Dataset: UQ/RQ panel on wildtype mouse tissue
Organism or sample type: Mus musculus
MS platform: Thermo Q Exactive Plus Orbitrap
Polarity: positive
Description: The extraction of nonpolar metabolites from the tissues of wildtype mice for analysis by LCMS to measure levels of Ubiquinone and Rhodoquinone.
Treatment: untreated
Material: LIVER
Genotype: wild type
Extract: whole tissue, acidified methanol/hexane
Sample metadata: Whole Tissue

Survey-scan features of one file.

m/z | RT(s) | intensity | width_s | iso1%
778.542 | 583 | 9.5e4 | 3 | -
798.547 | 583 | 8.0e4 | 2 | 72
610.741 | 583 | 7.6e4 | 2 | -
940.929 | 583 | 7.4e4 | 3 | 63
939.433 | 583 | 6.6e4 | 1 | -
888.481 | 584 | 1.2e5 | 1 | -
982.390 | 584 | 7.7e4 | 2 | -
898.966 | 584 | 7.6e4 | 2 | -
826.445 | 584 | 6.9e4 | 2 | -
913.502 | 584 | 6.8e4 | 2 | -
923.942 | 584 | 6.3e4 | 3 | -
904.953 | 584 | 6.3e4 | 1 | -
821.440 | 584 | 2.5e6 | 3 | 61
821.941 | 584 | 5.8e5 | 3 | -
775.503 | 584 | 1.9e5 | 2 | 107
878.970 | 584 | 1.4e5 | 3 | -
969.361 | 584 | 1.2e5 | 2 | -
895.913 | 584 | 1.0e5 | 2 | -
841.970 | 584 | 1.0e5 | 1 | -
836.017 | 584 | 8.9e4 | 1 | -
831.565 | 584 | 8.5e4 | 4 | -
909.927 | 584 | 8.3e4 | 2 | -
798.030 | 584 | 8.3e4 | 2 | -
927.938 | 584 | 8.2e4 | 2 | 154
797.551 | 584 | 8.1e4 | 1 | -
918.946 | 584 | 7.6e4 | 2 | -
881.962 | 584 | 7.6e4 | 1 | -
893.971 | 584 | 7.1e4 | 1 | -
799.529 | 584 | 6.7e4 | 2 | -
833.957 | 584 | 6.2e4 | 2 | -
820.938 | 584 | 3.1e5 | 3 | -
899.470 | 584 | 1.7e5 | 4 | -
827.515 | 584 | 1.7e5 | 3 | -
935.410 | 584 | 1.6e5 | 2 | -
908.500 | 584 | 1.5e5 | 4 | -
849.952 | 584 | 1.4e5 | 3 | -
822.924 | 584 | 1.3e5 | 2 | -
906.465 | 584 | 1.2e5 | 2 | -
945.456 | 584 | 1.1e5 | 1 | -
785.018 | 584 | 1.1e5 | 1 | -
